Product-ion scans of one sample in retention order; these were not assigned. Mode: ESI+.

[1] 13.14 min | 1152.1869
| m/z | rel. int. |
|---|---|
| 400.177 | 1 |
| 623.659 | 2 |
| 898.706 | 2 |
| 905.312 | 1 |
| 918.420 | 1 |
| 956.545 | 1 |
| 966.677 | 1 |
| 1004.747 | 1 |
| 1081.584 | 1 |
| 1090.828 | 2 |
| 1099.547 | 2 |
| 1108.782 | 1 |
| 1115.376 | 1 |
| 1146.134 | 2 |
| 1149.045 | 3 |
| 1149.378 | 2 |
| 1149.557 | 3 |
| 1149.664 | 1 |
| 1150.209 | 3 |
| 1152.185 | 100 |

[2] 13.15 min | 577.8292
| m/z | rel. int. |
|---|---|
| 89.061 | 28 |
| 133.092 | 62 |
| 175.099 | 33 |
| 199.131 | 62 |
| 243.152 | 41 |
| 263.144 | 82 |
| 279.843 | 50 |
| 287.179 | 76 |
| 322.195 | 71 |
| 375.226 | 33 |
| 419.255 | 25 |
| 486.295 | 25 |
| 486.793 | 24 |
| 527.899 | 28 |
| 536.502 | 36 |
| 558.666 | 100 |
| 559.904 | 69 |
| 566.068 | 43 |
| 566.805 | 27 |
| 568.660 | 27 |
| 573.591 | 33 |

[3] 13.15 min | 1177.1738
| m/z | rel. int. |
|---|---|
| 600.816 | 1 |
| 981.713 | 2 |
| 1083.066 | 1 |
| 1144.168 | 1 |
| 1174.752 | 2 |
| 1175.042 | 2 |
| 1175.567 | 2 |
| 1175.656 | 1 |
| 1177.177 | 100 |

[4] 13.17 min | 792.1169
| m/z | rel. int. |
|---|---|
| 578.664 | 1 |
| 647.865 | 2 |
| 650.023 | 1 |
| 667.049 | 2 |
| 685.464 | 1 |
| 695.946 | 1 |
| 731.771 | 2 |
| 737.685 | 1 |
| 753.202 | 1 |
| 775.017 | 2 |
| 778.934 | 2 |
| 782.092 | 2 |
| 788.344 | 1 |
| 788.593 | 2 |
| 788.651 | 3 |
| 789.155 | 2 |
| 789.741 | 2 |
| 792.118 | 100 |

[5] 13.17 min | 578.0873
| m/z | rel. int. |
|---|---|
| 89.060 | 4 |
| 133.085 | 2 |
| 146.093 | 3 |
| 177.115 | 2 |
| 221.137 | 5 |
| 232.133 | 2 |
| 235.823 | 2 |
| 265.169 | 2 |
| 279.838 | 1 |
| 288.183 | 2 |
| 323.868 | 1 |
| 330.352 | 1 |
| 353.218 | 1 |
| 367.895 | 3 |
| 411.924 | 1 |
| 419.254 | 1 |
| 485.289 | 1 |
| 499.966 | 1 |
| 523.620 | 1 |
| 558.997 | 3 |
| 566.818 | 2 |
| 573.320 | 2 |
| 578.091 | 100 |

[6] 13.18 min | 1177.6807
| m/z | rel. int. |
|---|---|
| 1171.177 | 1 |
| 1173.191 | 2 |
| 1174.638 | 2 |
| 1175.954 | 3 |
| 1177.680 | 100 |

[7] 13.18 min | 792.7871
| m/z | rel. int. |
|---|---|
| 700.143 | 2 |
| 730.996 | 1 |
| 743.128 | 2 |
| 753.071 | 2 |
| 761.080 | 2 |
| 761.753 | 1 |
| 771.843 | 1 |
| 778.086 | 1 |
| 782.292 | 1 |
| 782.467 | 3 |
| 785.057 | 3 |
| 786.516 | 2 |
| 786.631 | 1 |
| 787.076 | 2 |
| 790.057 | 2 |
| 790.897 | 3 |
| 791.229 | 2 |
| 792.787 | 100 |

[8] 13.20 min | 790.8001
| m/z | rel. int. |
|---|---|
| 250.138 | 2 |
| 375.184 | 1 |
| 426.236 | 3 |
| 737.172 | 1 |
| 741.626 | 3 |
| 750.412 | 1 |
| 770.101 | 3 |
| 770.143 | 1 |
| 770.442 | 5 |
| 771.944 | 5 |
| 772.017 | 2 |
| 783.564 | 1 |
| 784.133 | 3 |
| 784.415 | 3 |
| 784.738 | 2 |
| 785.142 | 3 |
| 786.180 | 5 |
| 786.935 | 5 |
| 787.048 | 1 |
| 788.172 | 5 |
| 788.803 | 5 |
| 789.073 | 7 |
| 789.153 | 7 |
| 789.244 | 5 |
| 790.799 | 100 |

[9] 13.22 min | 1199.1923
| m/z | rel. int. |
|---|---|
| 994.594 | 1 |
| 1033.078 | 3 |
| 1033.217 | 1 |
| 1038.585 | 1 |
| 1096.354 | 3 |
| 1179.157 | 1 |
| 1193.548 | 1 |
| 1197.681 | 1 |
| 1199.195 | 100 |

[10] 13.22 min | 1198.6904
| m/z | rel. int. |
|---|---|
| 609.450 | 1 |
| 721.177 | 2 |
| 735.969 | 1 |
| 1015.173 | 1 |
| 1119.993 | 2 |
| 1120.833 | 1 |
| 1128.798 | 1 |
| 1150.902 | 3 |
| 1153.595 | 3 |
| 1174.661 | 1 |
| 1176.168 | 1 |
| 1196.120 | 1 |
| 1196.172 | 3 |
| 1196.804 | 3 |
| 1197.040 | 3 |
| 1198.692 | 100 |

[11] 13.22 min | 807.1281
| m/z | rel. int. |
|---|---|
| 91.051 | 1 |
| 693.054 | 2 |
| 715.453 | 1 |
| 721.103 | 1 |
| 732.751 | 1 |
| 740.000 | 2 |
| 757.630 | 3 |
| 772.598 | 1 |
| 779.287 | 1 |
| 784.413 | 1 |
| 788.132 | 1 |
| 788.697 | 3 |
| 789.001 | 1 |
| 791.081 | 1 |
| 804.076 | 2 |
| 804.133 | 3 |
| 804.399 | 2 |
| 804.920 | 3 |
| 805.059 | 1 |
| 807.126 | 100 |

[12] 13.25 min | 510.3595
| m/z | rel. int. |
|---|---|
| 80.949 | 7 |
| 250.176 | 4 |
| 266.174 | 55 |
| 267.178 | 39 |
| 282.202 | 4 |
| 454.150 | 2 |
| 501.095 | 9 |
| 510.354 | 100 |

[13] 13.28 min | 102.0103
| m/z | rel. int. |
|---|---|
| 58.019 | 3 |
| 68.984 | 6 |
| 69.984 | 43 |
| 102.010 | 100 |

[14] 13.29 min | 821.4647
| m/z | rel. int. |
|---|---|
| 410.198 | 2 |
| 493.346 | 1 |
| 566.777 | 4 |
| 717.400 | 3 |
| 766.974 | 2 |
| 771.747 | 5 |
| 774.828 | 3 |
| 784.586 | 1 |
| 796.264 | 2 |
| 800.040 | 1 |
| 811.115 | 5 |
| 811.207 | 1 |
| 812.269 | 5 |
| 812.891 | 5 |
| 815.808 | 11 |
| 815.931 | 2 |
| 817.922 | 2 |
| 818.304 | 11 |
| 818.983 | 10 |
| 819.150 | 6 |
| 819.731 | 7 |
| 819.840 | 9 |
| 821.469 | 100 |

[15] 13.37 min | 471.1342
| m/z | rel. int. |
|---|---|
| 64.975 | 8 |
| 86.095 | 9 |
| 98.973 | 8 |
| 124.992 | 10 |
| 142.999 | 6 |
| 185.012 | 64 |
| 198.990 | 6 |
| 219.030 | 9 |
| 233.053 | 4 |
| 245.051 | 31 |
| 263.057 | 7 |
| 275.054 | 6 |
| 305.073 | 6 |
| 351.078 | 14 |
| 406.956 | 4 |
| 425.128 | 100 |
| 455.990 | 10 |
| 459.493 | 10 |
| 471.132 | 76 |

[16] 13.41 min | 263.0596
| m/z | rel. int. |
|---|---|
| 69.068 | 10 |
| 69.098 | 1 |
| 214.215 | 1 |
| 226.897 | 1 |
| 230.888 | 3 |
| 230.937 | 5 |
| 231.059 | 6 |
| 232.959 | 5 |
| 242.207 | 5 |
| 242.264 | 1 |
| 245.118 | 1 |
| 247.102 | 7 |
| 247.146 | 1 |
| 263.056 | 100 |

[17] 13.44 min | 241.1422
| m/z | rel. int. |
|---|---|
| 61.058 | 21 |
| 81.031 | 14 |
| 84.960 | 70 |
| 85.067 | 44 |
| 86.022 | 65 |
| 86.058 | 3 |
| 105.034 | 39 |
| 109.047 | 49 |
| 111.078 | 7 |
| 125.068 | 10 |
| 134.880 | 19 |
| 153.008 | 23 |
| 164.941 | 9 |
| 171.045 | 8 |
| 173.934 | 16 |
| 190.927 | 21 |
| 191.006 | 10 |
| 195.097 | 5 |
| 199.117 | 6 |
| 241.139 | 100 |

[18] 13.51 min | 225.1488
| m/z | rel. int. |
|---|---|
| 83.049 | 40 |
| 83.070 | 3 |
| 84.958 | 54 |
| 88.991 | 21 |
| 99.080 | 4 |
| 109.023 | 15 |
| 123.079 | 13 |
| 137.060 | 4 |
| 137.136 | 24 |
| 151.906 | 35 |
| 160.940 | 18 |
| 160.971 | 9 |
| 161.899 | 8 |
| 166.942 | 4 |
| 174.955 | 24 |
| 179.143 | 6 |
| 181.006 | 2 |
| 186.967 | 39 |
| 188.936 | 18 |
| 190.916 | 52 |
| 192.939 | 18 |
| 192.955 | 9 |
| 195.010 | 11 |
| 209.029 | 28 |
| 225.150 | 100 |

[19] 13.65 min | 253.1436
| m/z | rel. int. |
|---|---|
| 57.068 | 39 |
| 69.068 | 69 |
| 69.092 | 7 |
| 84.959 | 21 |
| 123.048 | 38 |
| 127.109 | 14 |
| 137.060 | 4 |
| 144.941 | 7 |
| 165.051 | 28 |
| 169.087 | 100 |
| 188.922 | 7 |
| 188.968 | 39 |
| 189.075 | 18 |
| 192.971 | 41 |
| 203.033 | 43 |
| 207.064 | 10 |
| 210.893 | 76 |
| 216.937 | 42 |
| 220.961 | 12 |
| 221.101 | 58 |
| 221.157 | 10 |
| 234.910 | 29 |
| 234.950 | 44 |
| 234.981 | 6 |
| 235.173 | 6 |
| 247.131 | 32 |

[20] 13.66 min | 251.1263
| m/z | rel. int. |
|---|---|
| 57.069 | 35 |
| 70.981 | 12 |
| 84.960 | 31 |
| 88.953 | 24 |
| 133.099 | 25 |
| 139.074 | 16 |
| 142.985 | 39 |
| 143.072 | 52 |
| 147.078 | 60 |
| 149.130 | 9 |
| 151.075 | 17 |
| 154.876 | 25 |
| 163.113 | 18 |
| 168.993 | 25 |
| 173.010 | 10 |
| 186.974 | 12 |
| 187.060 | 100 |
| 188.975 | 11 |
| 204.901 | 30 |
| 205.052 | 40 |
| 205.078 | 10 |
| 207.104 | 27 |
| 214.938 | 9 |
| 215.071 | 21 |
| 219.091 | 95 |
| 221.086 | 20 |
| 232.953 | 28 |
| 237.090 | 11 |

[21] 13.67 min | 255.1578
| m/z | rel. int. |
|---|---|
| 84.959 | 100 |
| 85.055 | 14 |
| 85.958 | 16 |
| 93.069 | 41 |
| 114.959 | 5 |
| 114.989 | 38 |
| 137.093 | 33 |
| 164.941 | 12 |
| 170.933 | 32 |
| 172.947 | 21 |
| 175.030 | 5 |
| 181.985 | 15 |
| 195.140 | 7 |
| 220.125 | 16 |
| 222.928 | 42 |
| 222.949 | 18 |
| 229.119 | 5 |
| 237.142 | 9 |

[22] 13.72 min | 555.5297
| m/z | rel. int. |
|---|---|
| 256.265 | 13 |
| 282.261 | 100 |
| 555.528 | 87 |

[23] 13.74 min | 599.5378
| m/z | rel. int. |
|---|---|
| 282.262 | 100 |
| 283.265 | 6 |
| 300.272 | 16 |
| 326.285 | 6 |
| 581.526 | 5 |

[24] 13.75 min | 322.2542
| m/z | rel. int. |
|---|---|
| 58.063 | 4 |
| 140.079 | 7 |
| 140.104 | 1 |
| 150.130 | 7 |
| 198.011 | 5 |
| 201.018 | 2 |
| 206.917 | 3 |
| 208.932 | 5 |
| 222.887 | 1 |
| 235.126 | 3 |
| 246.889 | 2 |
| 253.246 | 1 |
| 253.943 | 8 |
| 257.903 | 3 |
| 258.271 | 2 |
| 260.280 | 1 |
| 269.008 | 3 |
| 271.966 | 4 |
| 277.057 | 3 |
| 286.862 | 2 |
| 290.061 | 3 |
| 290.129 | 2 |
| 304.270 | 5 |
| 304.293 | 1 |
| 305.216 | 1 |
| 322.254 | 100 |

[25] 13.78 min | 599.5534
| m/z | rel. int. |
|---|---|
| 61.085 | 6 |
| 79.057 | 6 |
| 85.101 | 8 |
| 155.041 | 5 |
| 191.083 | 5 |
| 197.074 | 5 |
| 263.165 | 9 |
| 281.263 | 13 |
| 282.261 | 100 |
| 283.262 | 29 |
| 300.270 | 8 |
| 300.288 | 6 |
| 326.293 | 47 |
| 333.172 | 5 |
| 434.392 | 10 |
| 490.834 | 4 |
| 550.082 | 5 |
| 599.558 | 92 |

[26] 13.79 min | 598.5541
| m/z | rel. int. |
|---|---|
| 216.053 | 2 |
| 243.156 | 3 |
| 325.290 | 6 |
| 365.397 | 1 |
| 378.919 | 1 |
| 437.023 | 8 |
| 449.380 | 11 |
| 449.422 | 2 |
| 476.919 | 1 |
| 552.957 | 2 |
| 566.355 | 1 |
| 566.878 | 3 |
| 567.009 | 2 |
| 574.469 | 5 |
| 580.529 | 3 |
| 580.722 | 2 |
| 581.116 | 1 |
| 581.217 | 9 |
| 587.003 | 9 |
| 598.557 | 100 |

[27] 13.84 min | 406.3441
| m/z | rel. int. |
|---|---|
| 70.068 | 1 |
| 132.103 | 2 |
| 143.101 | 1 |
| 201.065 | 1 |
| 238.257 | 2 |
| 256.266 | 10 |
| 274.271 | 1 |
| 300.292 | 24 |
| 311.299 | 2 |
| 326.288 | 5 |
| 344.018 | 2 |
| 344.304 | 11 |
| 351.085 | 3 |
| 362.325 | 3 |
| 388.325 | 7 |
| 406.348 | 100 |

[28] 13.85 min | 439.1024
| m/z | rel. int. |
|---|---|
| 57.068 | 36 |
| 84.074 | 9 |
| 89.060 | 22 |
| 95.082 | 25 |
| 149.095 | 11 |
| 185.112 | 4 |
| 193.085 | 14 |
| 207.071 | 10 |
| 208.043 | 4 |
| 237.080 | 81 |
| 237.125 | 5 |
| 237.163 | 4 |
| 323.021 | 27 |
| 323.069 | 4 |
| 346.976 | 7 |
| 351.242 | 9 |
| 367.204 | 52 |
| 393.221 | 31 |
| 404.738 | 4 |
| 407.078 | 20 |
| 407.884 | 28 |
| 439.102 | 100 |

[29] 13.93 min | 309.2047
| m/z | rel. int. |
|---|---|
| 58.065 | 16 |
| 67.018 | 19 |
| 82.942 | 12 |
| 137.044 | 4 |
| 170.944 | 6 |
| 204.881 | 12 |
| 205.041 | 6 |
| 208.897 | 12 |
| 211.094 | 15 |
| 212.934 | 12 |
| 214.911 | 5 |
| 219.954 | 7 |
| 227.182 | 12 |
| 237.056 | 7 |
| 245.153 | 23 |
| 245.891 | 3 |
| 245.923 | 3 |
| 248.985 | 11 |
| 252.205 | 5 |
| 259.947 | 7 |
| 262.899 | 10 |
| 263.040 | 15 |
| 265.185 | 10 |
| 277.176 | 79 |
| 290.887 | 7 |
| 309.204 | 100 |

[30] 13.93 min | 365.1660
| m/z | rel. int. |
|---|---|
| 57.072 | 15 |
| 123.042 | 7 |
| 202.999 | 13 |
| 215.071 | 6 |
| 221.011 | 27 |
| 239.111 | 9 |
| 247.099 | 10 |
| 251.117 | 17 |
| 255.102 | 10 |
| 255.129 | 11 |
| 257.017 | 6 |
| 258.266 | 10 |
| 259.067 | 39 |
| 271.137 | 71 |
| 277.075 | 56 |
| 280.874 | 6 |
| 282.903 | 8 |
| 282.943 | 7 |
| 291.158 | 6 |
| 293.136 | 17 |
| 300.905 | 10 |
| 301.144 | 10 |
| 305.070 | 6 |
| 315.120 | 6 |
| 319.062 | 16 |
| 332.962 | 7 |
| 333.138 | 100 |
| 333.188 | 21 |

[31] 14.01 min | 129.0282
| m/z | rel. int. |
|---|---|
| 56.942 | 20 |
| 68.984 | 22 |
| 69.068 | 7 |
| 76.998 | 9 |
| 79.012 | 10 |
| 81.069 | 7 |
| 83.009 | 6 |
| 84.959 | 11 |
| 97.003 | 100 |
| 109.023 | 16 |
| 118.942 | 11 |

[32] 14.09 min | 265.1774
| m/z | rel. int. |
|---|---|
| 78.105 | 5 |
| 84.962 | 27 |
| 124.053 | 15 |
| 131.956 | 4 |
| 135.045 | 3 |
| 149.058 | 29 |
| 156.947 | 12 |
| 163.115 | 3 |
| 170.918 | 46 |
| 175.044 | 16 |
| 181.086 | 9 |
| 186.908 | 30 |
| 186.940 | 5 |
| 200.882 | 6 |
| 200.900 | 5 |
| 200.939 | 16 |
| 200.955 | 14 |
| 201.004 | 24 |
| 201.072 | 20 |
| 209.153 | 16 |
| 214.083 | 6 |
| 214.935 | 9 |
| 215.942 | 11 |
| 227.790 | 3 |
| 233.147 | 49 |
| 265.180 | 100 |

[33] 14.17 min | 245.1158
| m/z | rel. int. |
|---|---|
| 62.057 | 39 |
| 71.084 | 28 |
| 84.957 | 43 |
| 115.074 | 25 |
| 122.986 | 9 |
| 144.959 | 14 |
| 156.948 | 16 |
| 175.151 | 13 |
| 180.882 | 56 |
| 181.107 | 7 |
| 183.013 | 100 |
| 183.053 | 6 |
| 197.035 | 9 |
| 199.044 | 32 |
| 206.894 | 35 |
| 208.923 | 22 |
| 245.119 | 45 |

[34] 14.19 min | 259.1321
| m/z | rel. int. |
|---|---|
| 54.984 | 32 |
| 69.074 | 64 |
| 83.084 | 29 |
| 85.063 | 74 |
| 97.033 | 54 |
| 99.042 | 16 |
| 101.009 | 19 |
| 109.099 | 37 |
| 121.025 | 10 |
| 158.121 | 30 |
| 167.019 | 29 |
| 176.860 | 6 |
| 182.914 | 8 |
| 190.819 | 24 |
| 194.861 | 100 |
| 194.906 | 42 |
| 194.937 | 88 |
| 196.121 | 14 |
| 196.944 | 59 |
| 197.029 | 44 |
| 199.228 | 40 |
| 210.929 | 33 |
| 224.175 | 58 |
| 226.842 | 11 |
| 227.031 | 36 |
| 229.151 | 15 |
| 241.016 | 46 |
| 242.177 | 40 |

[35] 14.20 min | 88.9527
| m/z | rel. int. |
|---|---|
| 60.973 | 2 |
| 72.936 | 1 |
| 88.954 | 100 |

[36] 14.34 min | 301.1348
| m/z | rel. int. |
|---|---|
| 57.068 | 5 |
| 84.959 | 29 |
| 85.063 | 15 |
| 88.075 | 22 |
| 109.020 | 10 |
| 114.968 | 5 |
| 127.008 | 100 |
| 173.012 | 47 |
| 181.062 | 7 |
| 193.152 | 10 |
| 195.066 | 11 |
| 201.065 | 15 |
| 205.053 | 4 |
| 213.080 | 16 |
| 218.022 | 8 |
| 226.069 | 15 |
| 236.935 | 14 |
| 240.231 | 22 |
| 250.919 | 13 |
| 250.945 | 13 |
| 255.126 | 45 |
| 264.989 | 13 |
| 268.917 | 4 |
| 282.937 | 8 |

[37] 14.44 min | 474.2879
| m/z | rel. int. |
|---|---|
| 60.054 | 4 |
| 60.081 | 100 |
| 69.031 | 4 |
| 102.064 | 5 |
| 119.085 | 69 |
| 129.054 | 6 |
| 135.080 | 19 |
| 147.066 | 5 |
| 297.135 | 7 |
| 343.219 | 5 |
| 350.117 | 5 |
| 393.020 | 6 |
| 443.785 | 8 |

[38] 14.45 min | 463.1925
| m/z | rel. int. |
|---|---|
| 218.924 | 1 |
| 286.159 | 3 |
| 331.212 | 2 |
| 346.198 | 5 |
| 398.167 | 4 |
| 416.917 | 1 |
| 417.202 | 1 |
| 430.802 | 1 |
| 431.080 | 2 |
| 431.207 | 1 |
| 431.258 | 1 |
| 432.023 | 1 |
| 432.119 | 2 |
| 445.272 | 1 |
| 447.046 | 1 |
| 458.729 | 5 |
| 460.101 | 1 |
| 460.808 | 1 |
| 463.192 | 100 |

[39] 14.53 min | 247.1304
| m/z | rel. int. |
|---|---|
| 82.946 | 5 |
| 83.045 | 12 |
| 84.088 | 46 |
| 84.108 | 7 |
| 84.959 | 100 |
| 93.065 | 19 |
| 140.918 | 35 |
| 141.088 | 12 |
| 142.981 | 8 |
| 153.094 | 34 |
| 164.941 | 16 |
| 170.925 | 65 |
| 170.996 | 22 |
| 171.998 | 37 |
| 178.974 | 8 |
| 182.960 | 46 |
| 183.070 | 17 |
| 189.025 | 21 |
| 191.102 | 15 |
| 200.931 | 18 |
| 200.962 | 55 |
| 201.081 | 48 |
| 201.110 | 5 |
| 204.977 | 11 |
| 210.869 | 16 |
| 214.919 | 34 |
| 218.109 | 44 |
| 229.098 | 4 |

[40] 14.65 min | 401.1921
| m/z | rel. int. |
|---|---|
| 81.018 | 77 |
| 94.026 | 21 |
| 136.074 | 5 |
| 137.081 | 5 |
| 150.090 | 11 |
| 151.096 | 6 |
| 164.103 | 5 |
| 165.116 | 5 |
| 178.123 | 5 |
| 192.135 | 6 |
| 204.012 | 6 |
| 221.176 | 100 |
| 236.161 | 29 |
| 285.137 | 33 |
| 401.192 | 11 |

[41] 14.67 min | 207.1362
| m/z | rel. int. |
|---|---|
| 52.940 | 24 |
| 57.072 | 61 |
| 79.051 | 36 |
| 84.959 | 100 |
| 85.049 | 9 |
| 85.081 | 9 |
| 102.943 | 26 |
| 131.000 | 61 |
| 131.025 | 7 |
| 142.977 | 49 |
| 149.092 | 77 |
| 163.041 | 16 |
| 174.878 | 35 |
| 174.991 | 50 |
| 187.038 | 38 |

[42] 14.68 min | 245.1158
| m/z | rel. int. |
|---|---|
| 81.060 | 14 |
| 84.957 | 40 |
| 86.108 | 55 |
| 86.956 | 43 |
| 93.069 | 26 |
| 108.090 | 49 |
| 121.101 | 87 |
| 121.128 | 4 |
| 122.101 | 23 |
| 138.918 | 100 |
| 138.962 | 7 |
| 150.961 | 52 |
| 152.947 | 12 |
| 161.129 | 17 |
| 183.008 | 28 |
| 183.046 | 39 |
| 184.011 | 9 |
| 188.027 | 32 |
| 194.989 | 25 |
| 199.927 | 16 |
| 201.092 | 15 |
| 245.117 | 18 |

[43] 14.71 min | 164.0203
| m/z | rel. int. |
|---|---|
| 57.069 | 8 |
| 116.052 | 38 |
| 116.985 | 8 |
| 130.963 | 20 |
| 131.949 | 8 |
| 131.966 | 7 |
| 132.907 | 3 |
| 133.966 | 3 |
| 146.053 | 3 |
| 147.070 | 13 |
| 152.951 | 7 |
| 164.020 | 100 |

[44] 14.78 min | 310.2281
| m/z | rel. int. |
|---|---|
| 57.070 | 6 |
| 85.028 | 4 |
| 86.034 | 5 |
| 115.040 | 14 |
| 222.123 | 7 |
| 265.182 | 6 |
| 278.210 | 100 |

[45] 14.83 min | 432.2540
| m/z | rel. int. |
|---|---|
| 98.985 | 100 |
| 115.060 | 4 |
| 119.085 | 10 |
| 134.073 | 8 |
| 208.950 | 13 |
| 210.949 | 15 |
| 211.959 | 8 |
| 221.032 | 6 |
| 231.077 | 9 |
| 275.065 | 8 |
| 310.836 | 7 |
| 330.916 | 5 |
| 331.132 | 61 |
| 351.165 | 5 |
| 383.037 | 7 |
| 387.194 | 43 |
| 414.382 | 15 |
| 415.401 | 8 |

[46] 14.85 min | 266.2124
| m/z | rel. int. |
|---|---|
| 75.000 | 16 |
| 75.032 | 1 |
| 75.061 | 1 |
| 98.983 | 10 |
| 99.005 | 1 |
| 198.964 | 1 |
| 206.894 | 4 |
| 219.961 | 11 |
| 235.127 | 7 |
| 266.210 | 100 |

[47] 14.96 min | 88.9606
| m/z | rel. int. |
|---|---|
| 57.070 | 92 |
| 58.984 | 32 |
| 60.987 | 100 |
| 65.975 | 13 |
| 66.918 | 33 |

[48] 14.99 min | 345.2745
| m/z | rel. int. |
|---|---|
| 191.179 | 4 |
| 226.216 | 4 |
| 238.949 | 1 |
| 267.095 | 1 |
| 280.962 | 2 |
| 281.148 | 2 |
| 285.115 | 1 |
| 309.243 | 3 |
| 310.245 | 2 |
| 312.926 | 2 |
| 312.994 | 2 |
| 313.089 | 1 |
| 313.167 | 2 |
| 314.252 | 1 |
| 326.740 | 2 |
| 326.859 | 1 |
| 327.219 | 1 |
| 330.043 | 4 |
| 345.275 | 100 |

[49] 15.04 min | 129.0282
| m/z | rel. int. |
|---|---|
| 56.941 | 7 |
| 68.982 | 15 |
| 69.070 | 6 |
| 76.998 | 17 |
| 79.013 | 6 |
| 83.008 | 5 |
| 85.026 | 8 |
| 94.986 | 4 |
| 94.999 | 8 |
| 97.004 | 100 |
| 109.022 | 7 |

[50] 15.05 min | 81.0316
| m/z | rel. int. |
|---|---|
| 59.031 | 100 |
| 59.059 | 6 |

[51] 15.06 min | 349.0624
| m/z | rel. int. |
|---|---|
| 69.070 | 77 |
| 80.049 | 27 |
| 84.961 | 36 |
| 86.107 | 13 |
| 125.020 | 100 |
| 151.071 | 25 |
| 182.927 | 51 |
| 194.151 | 37 |
| 207.064 | 69 |
| 241.279 | 27 |
| 243.292 | 13 |
| 269.173 | 13 |
| 282.032 | 11 |
| 289.215 | 31 |
| 298.891 | 40 |
| 302.276 | 15 |
| 317.122 | 70 |
| 317.176 | 80 |
| 317.206 | 36 |
| 331.272 | 12 |
| 349.060 | 68 |

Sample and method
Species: Mus musculus
Acquired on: 6545 Q-TOF LC/MS
Material: bronchoalveolar lavage fluid
Extract: chloroform-methanol-water (1:3:1)
Latitude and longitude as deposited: 40.00 N, 83.02 W
Health: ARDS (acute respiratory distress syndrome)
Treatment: LPS, no vesicle treatment
Project: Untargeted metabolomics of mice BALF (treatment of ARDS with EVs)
